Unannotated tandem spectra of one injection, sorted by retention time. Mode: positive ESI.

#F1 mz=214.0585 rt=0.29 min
mz:84.0833 int:10, mz:90.0548 int:58, mz:109.9897 int:8, mz:110.0774 int:8, mz:126.0222 int:17, mz:143.9948 int:5, mz:148.0899 int:9, mz:155.0405 int:11, mz:155.9681 int:8, mz:167.1208 int:6, mz:173.0384 int:23, mz:173.9638 int:7, mz:202.0332 int:9, mz:214.0551 int:100

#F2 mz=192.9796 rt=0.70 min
mz:104.0785 int:11, mz:123.0043 int:12, mz:132.9608 int:32, mz:134.9968 int:10, mz:135.0432 int:13, mz:143.9374 int:14, mz:145.9646 int:11, mz:147.9938 int:13, mz:148.9880 int:14, mz:150.0117 int:14, mz:153.9494 int:14, mz:164.9839 int:10, mz:177.0097 int:11, mz:192.9790 int:100

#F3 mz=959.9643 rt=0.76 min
mz:208.9738 int:11, mz:225.0474 int:15, mz:284.0160 int:11, mz:291.0616 int:11, mz:400.9935 int:12, mz:414.8883 int:13, mz:506.9183 int:11, mz:543.9869 int:11, mz:548.8326 int:11, mz:578.1533 int:11, mz:789.9739 int:16, mz:921.9980 int:35, mz:957.9896 int:15, mz:959.9631 int:100

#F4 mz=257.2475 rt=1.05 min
mz:116.9866 int:17, mz:130.0539 int:13, mz:132.9583 int:16, mz:150.9672 int:30, mz:155.9738 int:61, mz:173.9854 int:100, mz:191.9763 int:24, mz:192.9724 int:11, mz:197.0055 int:17, mz:218.9986 int:11, mz:239.1532 int:22, mz:239.8731 int:12, mz:240.9890 int:11, mz:257.2475 int:16

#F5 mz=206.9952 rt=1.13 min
mz:84.9633 int:12, mz:114.9722 int:11, mz:131.0043 int:10, mz:132.9566 int:27, mz:132.9765 int:10, mz:136.0755 int:10, mz:141.0105 int:9, mz:143.0406 int:15, mz:150.9700 int:12, mz:164.9851 int:27, mz:188.9984 int:14, mz:191.0111 int:10, mz:202.9959 int:12, mz:206.9946 int:100

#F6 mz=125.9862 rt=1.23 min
mz:84.9606 int:100, mz:102.9489 int:7, mz:102.9701 int:30, mz:125.9859 int:8

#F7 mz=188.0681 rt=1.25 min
mz:98.9762 int:8, mz:103.0142 int:10, mz:116.9887 int:19, mz:118.9706 int:18, mz:128.9641 int:18, mz:134.9974 int:12, mz:141.9617 int:11, mz:145.9900 int:11, mz:159.0362 int:12, mz:159.9707 int:25, mz:160.9693 int:10, mz:163.9651 int:12, mz:181.9491 int:9, mz:188.0665 int:100

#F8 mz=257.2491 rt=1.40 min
mz:116.9894 int:15, mz:117.0747 int:18, mz:122.1096 int:15, mz:130.0846 int:14, mz:131.0017 int:23, mz:132.9585 int:48, mz:142.9555 int:20, mz:145.9623 int:15, mz:150.9675 int:31, mz:155.9752 int:100, mz:156.9764 int:25, mz:173.9855 int:89, mz:216.9491 int:17, mz:257.2487 int:20

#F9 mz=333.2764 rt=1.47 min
mz:97.1023 int:13, mz:137.1307 int:15, mz:168.9811 int:15, mz:171.1139 int:16, mz:194.2481 int:12, mz:231.0341 int:12, mz:249.1915 int:12, mz:263.9275 int:12, mz:287.2401 int:15, mz:288.0810 int:12, mz:316.1719 int:15, mz:326.8253 int:13, mz:331.2586 int:68, mz:333.2733 int:100

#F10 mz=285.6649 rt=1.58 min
mz:84.0796 int:8, mz:86.0975 int:9, mz:131.0815 int:17, mz:153.0412 int:100, mz:155.0271 int:5, mz:159.0748 int:7, mz:160.0833 int:7, mz:170.0201 int:5, mz:207.1277 int:7, mz:244.1665 int:13, mz:257.2456 int:8, mz:258.2528 int:5, mz:268.2699 int:5, mz:278.6917 int:5

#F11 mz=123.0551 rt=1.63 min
mz:80.0509 int:8, mz:88.0241 int:12, mz:99.9509 int:12, mz:106.0219 int:6, mz:107.0802 int:9, mz:113.9571 int:5, mz:123.0567 int:100

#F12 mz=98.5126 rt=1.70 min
mz:87.0055 int:100

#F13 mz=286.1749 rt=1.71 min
mz:86.0977 int:92, mz:97.0291 int:42, mz:112.0503 int:79, mz:116.0711 int:67, mz:136.0609 int:55, mz:141.0989 int:47, mz:157.1069 int:45, mz:169.0982 int:100, mz:171.1484 int:53, mz:186.0909 int:62, mz:187.1542 int:76, mz:215.1355 int:96, mz:259.0828 int:46, mz:276.1554 int:50

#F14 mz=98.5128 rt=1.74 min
mz:82.9991 int:82, mz:84.0974 int:35, mz:86.0053 int:53, mz:87.0078 int:100, mz:96.0105 int:55

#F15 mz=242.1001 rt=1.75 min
mz:86.0981 int:20, mz:87.0552 int:13, mz:98.9765 int:25, mz:111.0772 int:12, mz:116.9889 int:22, mz:157.1354 int:15, mz:158.0132 int:15, mz:158.9963 int:13, mz:163.1447 int:15, mz:175.0783 int:14, mz:177.9554 int:16, mz:199.0616 int:17, mz:199.1822 int:13, mz:242.0982 int:100

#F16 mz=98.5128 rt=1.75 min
mz:87.0045 int:100, mz:90.0112 int:16, mz:96.0072 int:17

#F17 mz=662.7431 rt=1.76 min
mz:91.0472 int:15, mz:204.0860 int:100, mz:222.0985 int:49, mz:273.1159 int:18, mz:291.1190 int:45, mz:345.1201 int:16, mz:436.1987 int:35, mz:462.1681 int:22, mz:471.1743 int:22, mz:572.7133 int:21, mz:572.7422 int:16, mz:581.7254 int:53, mz:582.2194 int:34, mz:662.7491 int:44

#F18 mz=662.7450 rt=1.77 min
mz:183.0281 int:15, mz:184.0564 int:16, mz:186.0721 int:28, mz:196.0550 int:21, mz:204.0884 int:100, mz:222.0924 int:26, mz:226.0727 int:14, mz:291.1153 int:66, mz:436.1870 int:14, mz:471.1750 int:19, mz:573.1923 int:24, mz:573.2468 int:14, mz:581.7118 int:41, mz:660.2927 int:13

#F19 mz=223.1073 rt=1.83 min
mz:112.0304 int:12, mz:120.0799 int:100, mz:125.1474 int:13, mz:129.0991 int:18, mz:131.0024 int:13, mz:141.9578 int:38, mz:159.9682 int:39, mz:166.0851 int:100, mz:175.0914 int:11, mz:177.1042 int:95, mz:182.9484 int:13, mz:185.0819 int:16, mz:189.0639 int:14, mz:223.1060 int:80

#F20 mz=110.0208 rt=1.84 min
mz:87.0046 int:100, mz:90.9477 int:14, mz:95.0141 int:28, mz:96.0089 int:87, mz:97.0136 int:30

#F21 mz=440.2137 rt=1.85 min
mz:110.0710 int:16, mz:143.1159 int:10, mz:171.1152 int:21, mz:187.1091 int:17, mz:199.1112 int:16, mz:217.1195 int:15, mz:237.1484 int:11, mz:293.1105 int:12, mz:311.1192 int:13, mz:355.1621 int:100, mz:355.6617 int:24, mz:424.1473 int:11, mz:437.7456 int:17, mz:438.2512 int:11

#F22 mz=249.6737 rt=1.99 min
mz:86.0976 int:100, mz:87.1018 int:14, mz:129.1027 int:6, mz:137.0597 int:5, mz:143.0020 int:6, mz:143.0368 int:7, mz:158.0943 int:8, mz:171.1871 int:5, mz:173.0825 int:7, mz:175.1176 int:58, mz:185.0661 int:6, mz:199.1805 int:75, mz:200.1842 int:13, mz:227.1754 int:30

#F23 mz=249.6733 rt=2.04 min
mz:86.0973 int:100, mz:110.0734 int:10, mz:116.0720 int:6, mz:120.0834 int:7, mz:130.1003 int:6, mz:132.1011 int:6, mz:138.9941 int:9, mz:168.0786 int:6, mz:175.1177 int:23, mz:199.1805 int:73, mz:209.9336 int:6, mz:228.1901 int:7, mz:242.8905 int:9, mz:248.1521 int:11

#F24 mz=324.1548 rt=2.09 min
mz:86.0974 int:23, mz:113.0745 int:19, mz:120.0812 int:67, mz:129.1013 int:17, mz:131.0803 int:22, mz:147.1187 int:15, mz:159.0768 int:93, mz:160.0744 int:17, mz:166.0837 int:100, mz:201.1288 int:16, mz:253.1170 int:43, mz:306.1396 int:22, mz:315.1720 int:15, mz:324.1519 int:72

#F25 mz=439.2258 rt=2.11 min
mz:110.0712 int:3, mz:143.1181 int:17, mz:162.1054 int:3, mz:171.1109 int:27, mz:172.1143 int:4, mz:199.1074 int:4, mz:215.1329 int:5, mz:354.1723 int:100, mz:354.6728 int:43, mz:355.1821 int:5, mz:356.1415 int:4, mz:389.6884 int:7, mz:390.1890 int:6, mz:439.2260 int:30

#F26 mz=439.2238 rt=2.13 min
mz:143.1181 int:23, mz:171.1127 int:26, mz:199.1069 int:8, mz:215.1381 int:13, mz:233.1033 int:6, mz:331.1735 int:8, mz:354.1730 int:100, mz:354.6718 int:53, mz:355.1713 int:7, mz:356.1427 int:6, mz:390.1873 int:5, mz:399.2571 int:6, mz:429.2427 int:5, mz:439.2267 int:27

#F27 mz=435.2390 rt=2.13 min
mz:110.0703 int:22, mz:143.1190 int:18, mz:155.0828 int:18, mz:183.1466 int:27, mz:203.1030 int:30, mz:204.1074 int:20, mz:231.0969 int:54, mz:244.1662 int:18, mz:301.1533 int:18, mz:302.1287 int:20, mz:354.1716 int:30, mz:426.2263 int:21, mz:433.2130 int:60, mz:435.2412 int:100

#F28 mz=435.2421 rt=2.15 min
mz:86.0960 int:32, mz:101.0695 int:23, mz:129.1003 int:28, mz:173.1300 int:18, mz:191.0182 int:17, mz:203.0977 int:42, mz:231.0946 int:44, mz:244.1611 int:26, mz:302.1259 int:17, mz:302.1497 int:19, mz:432.2126 int:19, mz:433.2472 int:20, mz:433.7014 int:21, mz:435.2411 int:100

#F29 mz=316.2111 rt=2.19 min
mz:86.0952 int:7, mz:116.0716 int:9, mz:129.1011 int:4, mz:131.0839 int:4, mz:159.0653 int:9, mz:173.1255 int:8, mz:176.0873 int:5, mz:187.1438 int:3, mz:199.1453 int:7, mz:200.1419 int:5, mz:216.1217 int:20, mz:314.2071 int:8, mz:314.6906 int:3, mz:316.2092 int:100

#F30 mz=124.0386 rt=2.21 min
mz:84.9616 int:17, mz:101.0071 int:8, mz:113.9647 int:5, mz:124.0377 int:100

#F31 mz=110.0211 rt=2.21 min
mz:86.9876 int:16, mz:87.0042 int:100, mz:87.0639 int:6, mz:95.0113 int:28, mz:96.0103 int:73, mz:98.9757 int:10, mz:99.0143 int:44, mz:99.9475 int:10, mz:110.0211 int:10

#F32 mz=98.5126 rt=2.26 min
mz:77.9993 int:69, mz:87.0033 int:100, mz:87.9660 int:53, mz:90.0057 int:22, mz:96.0093 int:94

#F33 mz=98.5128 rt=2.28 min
mz:87.0063 int:100, mz:90.9479 int:28, mz:96.0096 int:37

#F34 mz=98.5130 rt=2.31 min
mz:86.0086 int:32, mz:87.0040 int:100, mz:87.0712 int:19, mz:87.9900 int:17, mz:88.0054 int:20, mz:90.9509 int:23, mz:95.0318 int:21, mz:96.0137 int:68

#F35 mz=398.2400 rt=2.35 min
mz:86.0969 int:100, mz:199.1789 int:94, mz:200.1844 int:17, mz:214.1182 int:23, mz:227.1731 int:88, mz:228.1770 int:24, mz:285.1582 int:34, mz:287.1354 int:11, mz:298.2155 int:28, mz:330.1452 int:12, mz:381.0324 int:11, mz:384.1846 int:13, mz:396.2027 int:15, mz:398.2385 int:70

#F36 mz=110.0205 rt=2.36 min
mz:77.9993 int:14, mz:87.0054 int:77, mz:88.5111 int:24, mz:89.5080 int:12, mz:90.5083 int:11, mz:90.5342 int:4, mz:96.0116 int:8, mz:96.5138 int:11, mz:97.5138 int:25, mz:98.5124 int:100, mz:100.7750 int:6, mz:108.5164 int:11

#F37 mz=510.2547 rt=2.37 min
mz:84.0852 int:18, mz:86.0975 int:44, mz:115.0520 int:15, mz:129.1024 int:40, mz:175.0749 int:27, mz:203.0643 int:70, mz:260.0834 int:21, mz:276.1570 int:15, mz:307.8162 int:14, mz:331.0644 int:15, mz:345.1730 int:16, mz:501.2569 int:33, mz:501.7418 int:16, mz:510.2565 int:100

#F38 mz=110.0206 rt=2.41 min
mz:78.0004 int:23, mz:86.0076 int:10, mz:87.0055 int:100, mz:96.0110 int:41, mz:98.9991 int:10, mz:99.0153 int:14, mz:101.9280 int:14, mz:105.0136 int:8

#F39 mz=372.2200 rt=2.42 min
mz:84.0487 int:23, mz:86.0977 int:100, mz:110.0728 int:22, mz:126.0878 int:19, mz:129.1048 int:75, mz:147.1158 int:23, mz:155.1131 int:20, mz:171.1136 int:18, mz:173.1307 int:95, mz:201.1247 int:66, mz:229.1556 int:23, mz:358.7094 int:22, mz:364.6949 int:25, mz:370.2113 int:26

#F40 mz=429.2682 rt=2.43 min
mz:86.0984 int:46, mz:136.0770 int:27, mz:150.0749 int:44, mz:187.1440 int:37, mz:203.1012 int:28, mz:211.1431 int:26, mz:213.1612 int:35, mz:215.1386 int:26, mz:217.1141 int:40, mz:270.1558 int:26, mz:314.1742 int:31, mz:331.1555 int:22, mz:427.2401 int:43, mz:429.2635 int:100

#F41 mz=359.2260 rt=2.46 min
mz:84.0817 int:35, mz:86.0975 int:100, mz:129.1012 int:25, mz:143.1189 int:25, mz:147.1132 int:31, mz:171.1118 int:32, mz:201.1185 int:43, mz:213.1247 int:30, mz:228.1344 int:66, mz:242.1499 int:92, mz:243.1359 int:73, mz:258.1968 int:26, mz:351.1719 int:25, mz:357.2335 int:26

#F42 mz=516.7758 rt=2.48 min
mz:86.0963 int:67, mz:120.0813 int:92, mz:129.1006 int:42, mz:161.0949 int:47, mz:171.1156 int:37, mz:173.1304 int:45, mz:187.1067 int:44, mz:189.0876 int:37, mz:215.1376 int:100, mz:219.1152 int:63, mz:220.1175 int:53, mz:498.4906 int:49, mz:507.7870 int:37, mz:514.2886 int:67

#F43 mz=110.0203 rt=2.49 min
mz:87.0056 int:100, mz:96.0095 int:44, mz:97.0106 int:17, mz:98.0771 int:11, mz:99.0079 int:23, mz:99.9480 int:15

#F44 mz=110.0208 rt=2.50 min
mz:77.9998 int:36, mz:86.0067 int:33, mz:87.0059 int:100, mz:89.0029 int:14, mz:96.0109 int:45, mz:99.0116 int:24, mz:107.0217 int:6

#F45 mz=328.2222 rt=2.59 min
mz:86.0968 int:53, mz:116.0717 int:28, mz:181.0999 int:11, mz:213.1590 int:88, mz:229.1559 int:35, mz:230.1617 int:11, mz:238.9098 int:10, mz:303.1570 int:9, mz:311.1642 int:10, mz:311.2016 int:10, mz:316.1260 int:10, mz:326.1725 int:9, mz:326.2169 int:10, mz:328.2207 int:100

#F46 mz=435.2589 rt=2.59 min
mz:86.0979 int:40, mz:129.0996 int:20, mz:136.0768 int:20, mz:181.0728 int:12, mz:185.1636 int:36, mz:186.1678 int:20, mz:213.1617 int:36, mz:263.1443 int:12, mz:301.1492 int:15, mz:329.1828 int:100, mz:329.6799 int:32, mz:396.4756 int:12, mz:433.2286 int:24, mz:433.7310 int:13

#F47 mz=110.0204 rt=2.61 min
mz:83.9966 int:14, mz:86.0042 int:22, mz:87.0056 int:100, mz:95.0118 int:32, mz:95.1092 int:13, mz:96.0100 int:22, mz:98.0156 int:28, mz:99.0160 int:18, mz:108.0175 int:11

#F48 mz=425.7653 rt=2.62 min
mz:86.0977 int:19, mz:110.0698 int:17, mz:120.0830 int:5, mz:136.0731 int:7, mz:159.0936 int:7, mz:197.1277 int:6, mz:214.1502 int:6, mz:223.1536 int:19, mz:229.1549 int:5, mz:242.1490 int:5, mz:251.1532 int:6, mz:293.1158 int:6, mz:398.3948 int:5, mz:425.7672 int:100

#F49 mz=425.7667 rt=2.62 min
mz:86.0983 int:18, mz:110.0701 int:14, mz:120.0790 int:4, mz:173.1268 int:4, mz:178.1290 int:4, mz:213.1289 int:6, mz:215.1399 int:18, mz:223.1541 int:5, mz:251.1511 int:4, mz:271.1740 int:5, mz:286.1132 int:4, mz:423.2607 int:5, mz:424.2373 int:4, mz:425.7679 int:100

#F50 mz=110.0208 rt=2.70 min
mz:77.9886 int:11, mz:87.0050 int:100, mz:95.9021 int:4, mz:97.0041 int:10, mz:99.9432 int:7

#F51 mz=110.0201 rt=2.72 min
mz:77.0011 int:9, mz:81.0439 int:8, mz:82.9953 int:11, mz:87.0052 int:100, mz:90.9466 int:13, mz:96.0098 int:42, mz:98.0143 int:16, mz:99.0143 int:22, mz:99.9489 int:9, mz:100.0133 int:14, mz:104.0153 int:11

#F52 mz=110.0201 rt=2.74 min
mz:86.0075 int:21, mz:87.0053 int:100, mz:92.0510 int:23, mz:96.0094 int:47, mz:98.0176 int:20, mz:99.0125 int:19, mz:105.0162 int:23, mz:110.0220 int:10

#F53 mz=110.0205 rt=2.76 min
mz:78.0003 int:43, mz:86.0046 int:27, mz:86.0304 int:30, mz:87.0044 int:100, mz:88.0232 int:25, mz:88.9528 int:16, mz:95.0091 int:25, mz:96.0063 int:40, mz:97.0084 int:31, mz:99.0173 int:95

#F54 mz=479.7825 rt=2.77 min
mz:86.0978 int:21, mz:120.0817 int:11, mz:129.1013 int:16, mz:185.1653 int:31, mz:188.0722 int:10, mz:201.1193 int:9, mz:213.1605 int:12, mz:226.1180 int:8, mz:229.1209 int:18, mz:300.1534 int:11, mz:386.2015 int:9, mz:468.2256 int:8, mz:478.2303 int:11, mz:479.7853 int:100

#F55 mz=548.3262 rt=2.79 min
mz:86.0975 int:23, mz:199.1813 int:23, mz:203.1019 int:8, mz:227.1736 int:28, mz:231.0970 int:7, mz:244.1656 int:13, mz:325.1866 int:7, mz:328.2189 int:7, mz:435.2362 int:11, mz:526.5026 int:14, mz:539.3237 int:33, mz:539.8256 int:16, mz:546.2983 int:10, mz:548.3249 int:100

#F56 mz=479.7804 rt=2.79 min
mz:86.0973 int:100, mz:120.0828 int:40, mz:129.0986 int:55, mz:130.0851 int:33, mz:136.0747 int:36, mz:185.1684 int:36, mz:188.1524 int:27, mz:213.1527 int:65, mz:215.1382 int:33, mz:345.1392 int:31, mz:392.2022 int:29, mz:422.2212 int:27, mz:438.7427 int:35, mz:478.2669 int:28

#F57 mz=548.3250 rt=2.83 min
mz:86.0990 int:31, mz:231.0978 int:19, mz:244.1633 int:24, mz:415.2194 int:15, mz:435.2359 int:44, mz:526.5067 int:49, mz:526.9969 int:28, mz:527.5170 int:15, mz:539.3123 int:23, mz:545.2664 int:14, mz:545.7919 int:28, mz:546.3016 int:46, mz:546.7849 int:39, mz:548.3257 int:100

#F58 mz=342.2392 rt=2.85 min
mz:98.0676 int:13, mz:159.0306 int:13, mz:183.1478 int:35, mz:185.1662 int:55, mz:211.1422 int:41, mz:213.1620 int:22, mz:227.1715 int:20, mz:229.1529 int:92, mz:230.1540 int:20, mz:275.1742 int:13, mz:299.0607 int:13, mz:313.1454 int:15, mz:333.1963 int:13, mz:342.2361 int:100

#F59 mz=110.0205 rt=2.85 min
mz:78.0002 int:11, mz:86.0095 int:11, mz:87.0055 int:100, mz:96.0108 int:22, mz:98.0167 int:15, mz:99.0121 int:17, mz:107.0199 int:11

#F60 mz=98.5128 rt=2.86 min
mz:81.9990 int:21, mz:87.0071 int:19, mz:96.0106 int:100

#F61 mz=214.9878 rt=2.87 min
mz:91.9517 int:15, mz:132.9583 int:54, mz:137.0030 int:14, mz:150.0559 int:13, mz:150.9665 int:14, mz:164.0617 int:14, mz:173.9599 int:19, mz:173.9850 int:21, mz:174.0773 int:30, mz:175.1221 int:14, mz:191.9706 int:100, mz:193.1359 int:17, mz:194.9809 int:13, mz:202.1481 int:28

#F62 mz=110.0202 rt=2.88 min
mz:76.9976 int:15, mz:78.0015 int:49, mz:86.0059 int:15, mz:87.0042 int:100, mz:87.0873 int:16, mz:88.0052 int:12, mz:96.0086 int:52, mz:99.0108 int:53, mz:99.9494 int:12, mz:107.0197 int:5, mz:110.0174 int:23

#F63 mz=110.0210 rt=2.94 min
mz:82.9958 int:13, mz:86.0256 int:18, mz:87.0053 int:100, mz:88.0044 int:29, mz:95.0202 int:30, mz:96.0115 int:40, mz:98.0175 int:18, mz:99.0143 int:19, mz:107.0864 int:16

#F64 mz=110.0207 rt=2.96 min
mz:78.0016 int:27, mz:86.9561 int:7, mz:87.0058 int:100, mz:95.0109 int:12, mz:96.0100 int:60, mz:96.0307 int:12, mz:97.0069 int:14, mz:99.0141 int:44, mz:104.0358 int:11, mz:105.0172 int:14

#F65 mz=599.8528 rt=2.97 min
mz:86.0983 int:6, mz:120.0831 int:6, mz:129.1020 int:10, mz:211.1428 int:6, mz:432.7469 int:10, mz:441.2657 int:7, mz:484.2814 int:8, mz:591.3354 int:6, mz:596.8090 int:6, mz:597.2987 int:8, mz:597.8376 int:7, mz:597.9394 int:6, mz:598.2966 int:7, mz:599.8510 int:100

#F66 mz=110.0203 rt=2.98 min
mz:78.0006 int:20, mz:82.9972 int:10, mz:86.0056 int:7, mz:87.0046 int:100, mz:88.0036 int:7, mz:90.9474 int:9, mz:96.0117 int:15, mz:98.0159 int:12, mz:99.9516 int:9

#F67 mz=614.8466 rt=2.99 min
mz:169.1348 int:7, mz:173.0898 int:7, mz:197.1271 int:6, mz:231.1600 int:5, mz:385.2036 int:7, mz:405.1422 int:5, mz:421.7434 int:8, mz:511.2850 int:6, mz:524.7929 int:7, mz:551.6442 int:5, mz:611.2692 int:6, mz:612.2776 int:7, mz:613.3061 int:8, mz:614.8415 int:100

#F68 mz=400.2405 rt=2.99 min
mz:86.0976 int:22, mz:87.1002 int:14, mz:120.0796 int:66, mz:143.1180 int:100, mz:144.1199 int:9, mz:157.1002 int:10, mz:171.1112 int:24, mz:173.1256 int:21, mz:229.1586 int:18, mz:318.1779 int:15, mz:343.8742 int:38, mz:344.2021 int:11, mz:398.1729 int:10, mz:400.2400 int:16

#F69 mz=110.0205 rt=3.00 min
mz:77.9357 int:8, mz:77.9986 int:28, mz:78.0286 int:11, mz:87.0061 int:100, mz:96.0086 int:21, mz:96.9925 int:11, mz:99.0133 int:14, mz:99.9509 int:9, mz:108.0126 int:17

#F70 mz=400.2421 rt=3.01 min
mz:86.0990 int:42, mz:120.0811 int:100, mz:130.0531 int:25, mz:143.1205 int:59, mz:147.0723 int:16, mz:171.1120 int:62, mz:183.1499 int:17, mz:185.0914 int:21, mz:229.1557 int:38, mz:295.1194 int:18, mz:321.6665 int:17, mz:343.8714 int:24, mz:385.2327 int:17, mz:392.7407 int:37

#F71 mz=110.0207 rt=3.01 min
mz:82.9972 int:16, mz:84.0153 int:15, mz:87.0047 int:100, mz:96.0092 int:47, mz:98.0124 int:13, mz:99.0143 int:50, mz:107.0272 int:20

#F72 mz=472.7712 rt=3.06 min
mz:86.0976 int:16, mz:101.0722 int:6, mz:120.0788 int:5, mz:169.1344 int:6, mz:175.1182 int:5, mz:215.1141 int:5, mz:242.1517 int:12, mz:352.1965 int:5, mz:352.7001 int:5, mz:370.2092 int:12, mz:408.7399 int:8, mz:428.2598 int:36, mz:429.2582 int:6, mz:472.7712 int:100

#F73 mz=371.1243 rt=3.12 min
mz:86.0964 int:15, mz:141.0685 int:12, mz:148.0749 int:32, mz:166.0854 int:100, mz:194.0904 int:16, mz:199.1806 int:15, mz:210.0344 int:15, mz:221.0318 int:13, mz:226.0303 int:12, mz:284.1302 int:12, mz:291.1698 int:60, mz:292.1689 int:30, mz:369.1211 int:13, mz:369.1637 int:13

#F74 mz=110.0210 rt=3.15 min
mz:78.0000 int:70, mz:82.9950 int:25, mz:86.0070 int:38, mz:87.0053 int:100, mz:88.0256 int:34, mz:89.0147 int:34, mz:96.0180 int:51, mz:99.0139 int:52, mz:100.0147 int:52, mz:110.0187 int:28

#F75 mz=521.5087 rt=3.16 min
mz:86.0988 int:30, mz:104.0543 int:23, mz:120.0801 int:69, mz:136.0772 int:100, mz:187.1039 int:23, mz:249.1551 int:22, mz:405.1458 int:24, mz:426.2146 int:28, mz:449.9293 int:21, mz:451.1686 int:24, mz:483.2114 int:21, mz:487.2810 int:21, mz:498.4894 int:37, mz:516.6891 int:23

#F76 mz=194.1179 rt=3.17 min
mz:87.0984 int:9, mz:99.0218 int:13, mz:135.0440 int:20, mz:144.9565 int:11, mz:149.0108 int:10, mz:151.9272 int:8, mz:157.0042 int:13, mz:164.9846 int:40, mz:167.0221 int:10, mz:175.9202 int:10, mz:181.0612 int:11, mz:191.0707 int:15, mz:192.0784 int:20, mz:194.1140 int:100

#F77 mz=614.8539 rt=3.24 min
mz:155.0820 int:7, mz:195.0770 int:9, mz:201.1261 int:13, mz:286.1329 int:7, mz:419.1116 int:8, mz:502.2659 int:14, mz:551.6879 int:7, mz:556.8160 int:8, mz:605.8530 int:13, mz:606.3368 int:8, mz:606.8490 int:10, mz:607.9656 int:8, mz:612.9712 int:12, mz:614.8521 int:100

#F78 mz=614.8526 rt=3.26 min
mz:84.0825 int:20, mz:129.1036 int:21, mz:159.0743 int:21, mz:201.1279 int:19, mz:221.0653 int:19, mz:286.1237 int:23, mz:312.2041 int:19, mz:357.2044 int:17, mz:391.1332 int:20, mz:411.0020 int:17, mz:513.7508 int:18, mz:556.8204 int:20, mz:612.2883 int:21, mz:614.8518 int:100

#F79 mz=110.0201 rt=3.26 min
mz:77.0035 int:31, mz:78.0003 int:31, mz:87.0059 int:100, mz:92.0301 int:43, mz:96.0088 int:89, mz:98.0173 int:36, mz:99.0134 int:79, mz:108.0206 int:25

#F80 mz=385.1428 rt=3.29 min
mz:116.0687 int:3, mz:120.0803 int:4, mz:121.0861 int:3, mz:124.0771 int:12, mz:136.0750 int:4, mz:162.9881 int:3, mz:180.1017 int:59, mz:181.1047 int:5, mz:228.1222 int:3, mz:297.1903 int:3, mz:303.1096 int:3, mz:303.1708 int:100, mz:304.1729 int:18, mz:372.1179 int:4

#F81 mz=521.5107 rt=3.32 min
mz:86.0979 int:50, mz:120.0810 int:63, mz:143.1198 int:33, mz:157.1320 int:27, mz:171.1131 int:62, mz:225.1602 int:46, mz:270.1803 int:33, mz:318.1836 int:38, mz:383.2559 int:28, mz:436.7541 int:100, mz:437.2527 int:44, mz:498.4892 int:70, mz:498.9955 int:60, mz:507.4945 int:33

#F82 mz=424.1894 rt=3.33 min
mz:120.0848 int:3, mz:124.0766 int:6, mz:162.0906 int:2, mz:180.1012 int:58, mz:181.1061 int:9, mz:245.0657 int:3, mz:294.7965 int:2, mz:303.1701 int:100, mz:304.1743 int:15, mz:313.2103 int:2, mz:357.1861 int:2, mz:371.2630 int:2, mz:421.6987 int:2

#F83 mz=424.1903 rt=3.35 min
mz:86.0988 int:9, mz:102.0566 int:8, mz:124.0739 int:9, mz:169.0285 int:7, mz:180.1018 int:74, mz:181.0990 int:7, mz:217.1051 int:7, mz:303.1708 int:100, mz:304.1742 int:19, mz:305.1805 int:7, mz:362.1848 int:8, mz:379.2015 int:7, mz:382.8781 int:7, mz:422.1680 int:11

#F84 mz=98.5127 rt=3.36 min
mz:77.9995 int:16, mz:82.9983 int:13, mz:86.0058 int:12, mz:87.0051 int:100, mz:96.0106 int:29

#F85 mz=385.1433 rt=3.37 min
mz:76.0276 int:8, mz:124.0764 int:25, mz:180.1013 int:100, mz:181.1033 int:7, mz:255.1252 int:8, mz:263.1510 int:6, mz:269.1480 int:7, mz:303.1693 int:96, mz:304.1705 int:42, mz:305.1812 int:8, mz:307.1516 int:6, mz:308.1055 int:7, mz:332.2255 int:6, mz:365.8197 int:6

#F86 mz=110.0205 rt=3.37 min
mz:79.0007 int:23, mz:83.0010 int:19, mz:86.0110 int:18, mz:87.0049 int:100, mz:96.0101 int:43, mz:98.0157 int:57, mz:99.9473 int:52

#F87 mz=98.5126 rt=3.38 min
mz:77.9989 int:19, mz:86.9736 int:15, mz:87.0039 int:100, mz:90.8959 int:8, mz:96.0061 int:22

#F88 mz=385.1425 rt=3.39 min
mz:86.0955 int:9, mz:96.0822 int:6, mz:124.0792 int:9, mz:144.0862 int:7, mz:147.1142 int:7, mz:157.1390 int:6, mz:180.1027 int:100, mz:192.0794 int:7, mz:264.0745 int:7, mz:303.1724 int:66, mz:304.1704 int:11, mz:354.1824 int:10, mz:371.1087 int:7, mz:379.6812 int:7

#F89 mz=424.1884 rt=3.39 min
mz:84.0822 int:14, mz:132.9600 int:7, mz:180.1012 int:73, mz:236.0606 int:8, mz:272.9236 int:8, mz:303.1701 int:100, mz:304.1737 int:16, mz:305.1705 int:7, mz:327.1432 int:11, mz:328.1560 int:9, mz:385.2583 int:9, mz:395.0554 int:7, mz:421.8973 int:7, mz:422.2139 int:7

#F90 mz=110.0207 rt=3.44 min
mz:77.9975 int:64, mz:86.0072 int:32, mz:87.0041 int:78, mz:87.9606 int:27, mz:96.0120 int:100, mz:97.0009 int:30, mz:101.9464 int:18, mz:107.0394 int:27

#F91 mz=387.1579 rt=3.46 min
mz:98.8900 int:4, mz:146.8600 int:4, mz:180.1006 int:100, mz:181.1054 int:17, mz:212.1419 int:6, mz:301.0139 int:6, mz:303.1692 int:9, mz:305.1854 int:40, mz:306.1714 int:5, mz:306.1916 int:8, mz:333.2018 int:4, mz:344.2241 int:4, mz:353.1409 int:4, mz:373.1163 int:6

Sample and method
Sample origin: Mus musculus
Mass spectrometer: maXis
This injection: genotype: wild type; time: 11 months; extract: ethanol-water (9:1); method: reverse phase C18, ESI positive, maXis Impact HD; material: feces; antibiotics: none; treatment: high-fat diet; strain: C57Bl/6; health: NASH, obesity, HCC
Dataset: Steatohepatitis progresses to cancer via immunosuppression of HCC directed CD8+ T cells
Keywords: Steatohepatitis, cancer, immunosuppression, NASH, NAFLD, HCC
